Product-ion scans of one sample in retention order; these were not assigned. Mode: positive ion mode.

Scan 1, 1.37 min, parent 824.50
m/z & intensity \\
216.924 & 999 \\
820.568 & 953 \\
802.504 & 933 \\
808.531 & 903 \\
810.534 & 849 \\
812.533 & 763 \\
816.512 & 732 \\
806.495 & 707 \\
818.564 & 671 \\
804.493 & 670 \\
814.519 & 669 \\
822.561 & 638 \\
226.954 & 600 \\
800.511 & 529 \\
782.443 & 526 \\
702.649 & 484 \\
752.572 & 475 \\
203.054 & 456 \\
191.042 & 446 \\
694.613 & 439 \\
626.627 & 435 \\
760.597 & 424 \\

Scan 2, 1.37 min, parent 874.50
m/z & intensity \\
216.925 & 999 \\
802.507 & 911 \\
800.500 & 866 \\
226.954 & 829 \\
810.537 & 759 \\
796.460 & 699 \\
790.478 & 688 \\
812.527 & 679 \\
792.469 & 676 \\
804.490 & 640 \\
820.553 & 633 \\
814.518 & 575 \\
794.465 & 565 \\
798.509 & 533 \\
808.533 & 526 \\
203.055 & 515 \\
784.440 & 515 \\
782.446 & 512 \\
852.613 & 500 \\
780.444 & 500 \\
816.495 & 492 \\
788.471 & 489 \\

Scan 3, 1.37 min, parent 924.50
m/z & intensity \\
800.503 & 999 \\
802.505 & 909 \\
804.503 & 901 \\
906.577 & 889 \\
216.925 & 887 \\
912.549 & 821 \\
908.587 & 806 \\
810.536 & 805 \\
814.506 & 782 \\
914.544 & 777 \\
812.526 & 761 \\
806.472 & 759 \\
794.457 & 738 \\
790.480 & 733 \\
798.503 & 721 \\
792.470 & 716 \\
918.576 & 691 \\
796.446 & 684 \\
902.566 & 684 \\
784.446 & 661 \\
808.526 & 639 \\
818.556 & 598 \\

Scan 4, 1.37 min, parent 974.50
m/z & intensity \\
964.536 & 999 \\
956.537 & 992 \\
782.443 & 966 \\
792.468 & 884 \\
972.468 & 876 \\
954.537 & 837 \\
958.528 & 833 \\
216.923 & 797 \\
962.508 & 783 \\
798.454 & 749 \\
960.509 & 737 \\
816.464 & 722 \\
818.501 & 709 \\
790.476 & 702 \\
802.496 & 699 \\
968.551 & 699 \\
796.434 & 696 \\
780.442 & 668 \\
784.436 & 665 \\
786.441 & 644 \\
794.455 & 644 \\
788.466 & 610 \\

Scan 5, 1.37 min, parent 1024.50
m/z & intensity \\
1016.487 & 999 \\
1004.464 & 928 \\
1010.458 & 928 \\
1008.453 & 881 \\
1014.490 & 880 \\
1002.451 & 839 \\
1006.461 & 834 \\
1012.449 & 793 \\
1022.480 & 793 \\
1018.466 & 751 \\
1024.490 & 690 \\
782.446 & 666 \\
780.450 & 653 \\
784.434 & 592 \\
1020.454 & 554 \\
800.500 & 550 \\
216.921 & 495 \\
226.951 & 457 \\
812.531 & 453 \\
786.433 & 435 \\
816.481 & 435 \\
794.464 & 401 \\

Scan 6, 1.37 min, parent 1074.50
m/z & intensity \\
1064.422 & 999 \\
1072.442 & 900 \\
1052.392 & 811 \\
1054.395 & 782 \\
800.500 & 778 \\
1062.423 & 773 \\
1066.418 & 759 \\
802.490 & 754 \\
1068.399 & 753 \\
1070.428 & 709 \\
1060.406 & 679 \\
810.520 & 668 \\
1056.381 & 657 \\
1058.407 & 627 \\
808.489 & 614 \\
812.517 & 600 \\
806.474 & 556 \\
804.484 & 551 \\
816.487 & 526 \\
794.468 & 426 \\
792.464 & 398 \\
1065.436 & 398 \\

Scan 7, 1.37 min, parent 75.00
m/z & intensity \\
59.059 & 999 \\
61.038 & 198 \\
60.060 & 47 \\
70.063 & 44 \\
58.067 & 43 \\
53.000 & 38 \\
55.054 & 30 \\
56.049 & 26 \\
67.022 & 23 \\
72.080 & 21 \\

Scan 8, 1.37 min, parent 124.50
m/z & intensity \\
118.087 & 999 \\
58.066 & 973 \\
80.948 & 941 \\
104.107 & 678 \\
96.080 & 437 \\
60.081 & 360 \\
59.073 & 330 \\
82.945 & 289 \\
84.045 & 254 \\
84.082 & 160 \\
90.978 & 154 \\
64.016 & 152 \\
119.090 & 89 \\
70.065 & 86 \\
83.023 & 78 \\
56.050 & 76 \\
72.080 & 61 \\
61.040 & 49 \\
105.110 & 42 \\
82.059 & 42 \\
69.070 & 32 \\
97.082 & 31 \\

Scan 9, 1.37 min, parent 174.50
m/z & intensity \\
80.947 & 999 \\
70.065 & 658 \\
82.944 & 440 \\
90.975 & 306 \\
116.069 & 197 \\
156.041 & 171 \\
110.070 & 152 \\
130.093 & 130 \\
151.047 & 113 \\
84.081 & 87 \\
138.050 & 82 \\
60.055 & 82 \\
138.905 & 78 \\
118.086 & 70 \\
96.921 & 70 \\
157.083 & 68 \\
158.090 & 65 \\
95.061 & 65 \\
140.068 & 64 \\
85.027 & 59 \\
152.030 & 56 \\
134.017 & 55 \\

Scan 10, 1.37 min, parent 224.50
m/z & intensity \\
203.052 & 999 \\
80.948 & 992 \\
90.977 & 393 \\
82.945 & 372 \\
204.057 & 324 \\
191.041 & 270 \\
96.923 & 195 \\
205.058 & 118 \\
158.963 & 100 \\
98.920 & 89 \\
219.025 & 77 \\
104.993 & 74 \\
202.068 & 70 \\
219.083 & 57 \\
218.090 & 42 \\
201.076 & 40 \\
140.069 & 37 \\
134.020 & 37 \\
143.030 & 35 \\
138.906 & 34 \\
210.121 & 34 \\
120.004 & 34 \\

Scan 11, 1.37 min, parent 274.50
m/z & intensity \\
80.947 & 999 \\
203.052 & 506 \\
221.019 & 444 \\
82.945 & 288 \\
216.923 & 180 \\
90.977 & 153 \\
96.922 & 147 \\
206.894 & 146 \\
104.107 & 125 \\
208.891 & 100 \\
191.040 & 98 \\
104.993 & 92 \\
165.014 & 92 \\
225.035 & 91 \\
138.906 & 89 \\
218.920 & 74 \\
196.866 & 67 \\
140.903 & 65 \\
198.862 & 63 \\
158.964 & 59 \\
135.003 & 59 \\
98.919 & 57 \\

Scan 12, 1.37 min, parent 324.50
m/z & intensity \\
203.054 & 999 \\
80.948 & 784 \\
216.924 & 684 \\
280.094 & 547 \\
140.069 & 541 \\
191.041 & 527 \\
82.945 & 383 \\
206.896 & 352 \\
221.020 & 310 \\
218.922 & 280 \\
90.977 & 263 \\
96.923 & 259 \\
208.892 & 257 \\
301.144 & 220 \\
198.863 & 186 \\
196.865 & 154 \\
138.908 & 141 \\
256.823 & 133 \\
204.057 & 132 \\
134.019 & 130 \\
158.965 & 125 \\
254.827 & 115 \\

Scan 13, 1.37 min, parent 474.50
m/z & intensity \\
216.924 & 999 \\
256.823 & 485 \\
191.042 & 473 \\
218.921 & 443 \\
206.896 & 407 \\
226.953 & 346 \\
254.825 & 304 \\
196.867 & 296 \\
80.947 & 294 \\
208.892 & 285 \\
198.863 & 280 \\
232.898 & 240 \\
258.819 & 221 \\
266.851 & 211 \\
280.093 & 205 \\
264.853 & 189 \\
96.921 & 184 \\
158.965 & 166 \\
82.944 & 154 \\
222.871 & 151 \\
382.770 & 146 \\
467.104 & 146 \\

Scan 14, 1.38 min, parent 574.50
m/z & intensity \\
216.924 & 999 \\
256.823 & 470 \\
191.042 & 433 \\
206.896 & 428 \\
254.827 & 338 \\
218.922 & 319 \\
226.954 & 315 \\
208.893 & 293 \\
258.820 & 282 \\
382.770 & 276 \\
264.854 & 272 \\
392.798 & 261 \\
266.851 & 240 \\
198.864 & 235 \\
196.867 & 224 \\
232.900 & 209 \\
390.801 & 179 \\
440.729 & 173 \\
450.758 & 157 \\
442.723 & 155 \\
80.948 & 154 \\
380.773 & 153 \\

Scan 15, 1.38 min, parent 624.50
m/z & intensity \\
216.924 & 999 \\
256.822 & 648 \\
226.954 & 502 \\
191.041 & 469 \\
254.826 & 460 \\
206.895 & 372 \\
382.769 & 347 \\
258.820 & 323 \\
392.796 & 322 \\
203.053 & 319 \\
218.921 & 311 \\
232.898 & 297 \\
266.852 & 272 \\
264.854 & 262 \\
508.712 & 254 \\
390.799 & 253 \\
208.892 & 252 \\
510.710 & 249 \\
432.696 & 243 \\
498.684 & 239 \\
384.766 & 238 \\
372.740 & 236 \\

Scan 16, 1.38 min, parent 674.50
m/z & intensity \\
216.924 & 999 \\
191.042 & 531 \\
226.953 & 515 \\
256.823 & 406 \\
203.054 & 371 \\
218.921 & 365 \\
232.899 & 330 \\
254.826 & 295 \\
206.895 & 292 \\
392.799 & 286 \\
430.698 & 249 \\
264.854 & 241 \\
402.826 & 236 \\
432.697 & 232 \\
490.655 & 228 \\
382.770 & 223 \\
498.686 & 222 \\
400.828 & 220 \\
390.800 & 213 \\
208.892 & 212 \\
410.858 & 210 \\
266.852 & 208 \\

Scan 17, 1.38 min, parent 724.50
m/z & intensity \\
216.923 & 999 \\
226.951 & 483 \\
203.053 & 452 \\
191.041 & 388 \\
232.897 & 315 \\
392.796 & 302 \\
218.919 & 293 \\
714.672 & 272 \\
712.673 & 267 \\
382.769 & 251 \\
586.729 & 234 \\
390.801 & 233 \\
256.821 & 228 \\
206.895 & 224 \\
702.649 & 220 \\
722.696 & 220 \\
576.699 & 214 \\
704.646 & 212 \\
219.026 & 212 \\
400.826 & 211 \\
508.711 & 202 \\
254.824 & 201 \\

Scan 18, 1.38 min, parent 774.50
m/z & intensity \\
216.923 & 999 \\
226.953 & 607 \\
203.054 & 508 \\
760.607 & 492 \\
762.604 & 458 \\
764.597 & 453 \\
772.628 & 442 \\
770.633 & 440 \\
191.041 & 432 \\
752.576 & 428 \\
754.567 & 407 \\
232.898 & 386 \\
766.566 & 381 \\
392.796 & 358 \\
430.696 & 331 \\
634.659 & 329 \\
432.693 & 313 \\
382.767 & 304 \\
654.715 & 303 \\
664.528 & 300 \\
636.660 & 294 \\
508.717 & 292 \\

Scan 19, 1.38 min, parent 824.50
m/z & intensity \\
216.924 & 999 \\
802.498 & 857 \\
810.534 & 818 \\
818.565 & 773 \\
804.497 & 695 \\
226.953 & 661 \\
806.483 & 659 \\
808.531 & 624 \\
820.564 & 605 \\
814.509 & 593 \\
816.505 & 580 \\
812.529 & 576 \\
822.562 & 566 \\
800.510 & 498 \\
782.449 & 469 \\
624.632 & 442 \\
191.041 & 439 \\
780.438 & 400 \\
203.054 & 379 \\
644.686 & 379 \\
762.603 & 376 \\
760.604 & 351 \\

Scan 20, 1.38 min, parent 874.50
m/z & intensity \\
216.924 & 999 \\
810.534 & 882 \\
802.503 & 800 \\
800.512 & 742 \\
812.525 & 739 \\
226.954 & 712 \\
792.474 & 704 \\
806.503 & 650 \\
782.450 & 625 \\
191.042 & 589 \\
784.434 & 571 \\
808.523 & 558 \\
798.495 & 554 \\
760.608 & 537 \\
804.487 & 537 \\
788.469 & 519 \\
790.469 & 517 \\
796.462 & 517 \\
794.466 & 499 \\
822.562 & 476 \\
856.602 & 472 \\
814.509 & 470 \\

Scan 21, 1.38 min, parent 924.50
m/z & intensity \\
908.578 & 999 \\
904.551 & 939 \\
790.476 & 926 \\
800.501 & 926 \\
802.504 & 863 \\
810.530 & 851 \\
792.473 & 824 \\
794.462 & 815 \\
216.923 & 810 \\
812.530 & 801 \\
804.489 & 744 \\
914.552 & 742 \\
806.467 & 734 \\
906.584 & 732 \\
808.529 & 718 \\
902.560 & 717 \\
796.436 & 696 \\
912.555 & 693 \\
798.515 & 690 \\
814.521 & 688 \\
916.565 & 683 \\
782.441 & 657 \\

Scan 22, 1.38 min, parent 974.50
m/z & intensity \\
956.533 & 999 \\
964.521 & 951 \\
960.490 & 850 \\
958.516 & 839 \\
954.543 & 823 \\
792.471 & 758 \\
780.448 & 751 \\
782.444 & 731 \\
972.531 & 688 \\
968.540 & 652 \\
962.500 & 643 \\
216.923 & 618 \\
818.532 & 608 \\
794.460 & 581 \\
784.434 & 573 \\
816.490 & 572 \\
966.556 & 564 \\
796.433 & 560 \\
798.460 & 549 \\
226.952 & 511 \\
800.497 & 476 \\
790.471 & 459 \\

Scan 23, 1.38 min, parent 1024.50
m/z & intensity \\
1006.470 & 999 \\
1012.496 & 959 \\
1016.479 & 945 \\
1020.466 & 874 \\
1014.486 & 867 \\
1022.489 & 845 \\
1004.462 & 771 \\
1010.470 & 721 \\
1018.470 & 660 \\
1002.447 & 656 \\
782.441 & 639 \\
1008.448 & 636 \\
780.449 & 630 \\
798.453 & 583 \\
784.434 & 580 \\
802.492 & 502 \\
794.461 & 493 \\
822.555 & 471 \\
814.499 & 461 \\
216.921 & 460 \\
810.531 & 460 \\
818.547 & 436 \\

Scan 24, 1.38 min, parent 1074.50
m/z & intensity \\
1060.413 & 999 \\
1054.408 & 914 \\
1070.427 & 868 \\
1062.417 & 866 \\
1064.417 & 813 \\
1058.410 & 791 \\
1072.439 & 789 \\
1066.411 & 767 \\
1068.406 & 754 \\
1052.388 & 711 \\
802.495 & 643 \\
810.523 & 634 \\
1056.405 & 631 \\
798.479 & 594 \\
800.503 & 584 \\
812.502 & 549 \\
804.486 & 523 \\
818.521 & 513 \\
782.449 & 461 \\
790.471 & 461 \\
1059.431 & 447 \\
792.468 & 441 \\

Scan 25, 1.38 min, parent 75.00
m/z & intensity \\
59.059 & 999 \\
61.039 & 266 \\
60.061 & 104 \\
58.064 & 41 \\

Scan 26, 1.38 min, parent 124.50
m/z & intensity \\
58.065 & 999 \\
118.085 & 883 \\
104.106 & 589 \\
80.947 & 550 \\
60.080 & 465 \\
59.072 & 273 \\
96.077 & 225 \\
82.943 & 189 \\
84.044 & 150 \\
90.976 & 118 \\
84.080 & 97 \\
64.015 & 97 \\
119.089 & 87 \\
56.049 & 79 \\
105.108 & 57 \\
83.020 & 52 \\
70.065 & 46 \\
72.080 & 38 \\

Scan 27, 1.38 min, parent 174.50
m/z & intensity \\
80.948 & 999 \\
70.066 & 463 \\
82.946 & 362 \\
90.977 & 291 \\
118.088 & 274 \\
110.074 & 144 \\
116.073 & 133 \\
151.048 & 104 \\
156.044 & 92 \\
60.056 & 77 \\
130.095 & 74 \\
138.907 & 74 \\
140.069 & 74 \\
152.034 & 66 \\
171.100 & 58 \\
157.086 & 57 \\
158.096 & 55 \\
96.923 & 54 \\
59.061 & 45 \\
85.029 & 45 \\
124.088 & 44 \\
84.082 & 44 \\

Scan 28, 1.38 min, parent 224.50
m/z & intensity \\
203.051 & 999 \\
80.947 & 802 \\
90.976 & 373 \\
204.057 & 326 \\
82.944 & 299 \\
191.040 & 211 \\
96.921 & 156 \\
205.059 & 114 \\
158.963 & 90 \\
98.919 & 70 \\
104.991 & 52 \\
134.017 & 44 \\
202.066 & 38 \\
219.025 & 36 \\
138.906 & 35 \\
164.029 & 34 \\
191.077 & 33 \\
148.934 & 32 \\
140.067 & 31 \\
177.059 & 30 \\
150.013 & 27 \\
120.003 & 25 \\

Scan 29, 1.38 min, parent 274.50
m/z & intensity \\
80.948 & 999 \\
203.054 & 518 \\
82.945 & 276 \\
221.020 & 189 \\
216.924 & 150 \\
90.977 & 135 \\
96.923 & 135 \\
206.895 & 122 \\
104.993 & 94 \\
191.042 & 94 \\
225.037 & 91 \\
204.057 & 85 \\
208.893 & 81 \\
165.015 & 75 \\
104.108 & 72 \\
149.025 & 69 \\
138.908 & 68 \\
135.005 & 65 \\
140.903 & 65 \\
198.863 & 60 \\
218.921 & 58 \\
158.965 & 54 \\

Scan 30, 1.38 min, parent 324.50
m/z & intensity \\
203.052 & 999 \\
80.947 & 976 \\
216.922 & 519 \\
191.041 & 429 \\
82.945 & 362 \\
206.894 & 336 \\
140.068 & 263 \\
96.922 & 223 \\
218.919 & 223 \\
208.890 & 213 \\
90.977 & 206 \\
280.092 & 174 \\
198.863 & 163 \\
196.865 & 153 \\
301.140 & 146 \\
256.820 & 127 \\
221.020 & 111 \\
158.965 & 109 \\
134.018 & 104 \\
140.904 & 103 \\
204.055 & 93 \\
138.906 & 92 \\

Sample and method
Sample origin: Homo sapiens
Acquired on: TripleTOF 5600+
Material: serum
Clinical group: NASH with hepatocellular carcinoma
Method: SWATH positive mode
Title: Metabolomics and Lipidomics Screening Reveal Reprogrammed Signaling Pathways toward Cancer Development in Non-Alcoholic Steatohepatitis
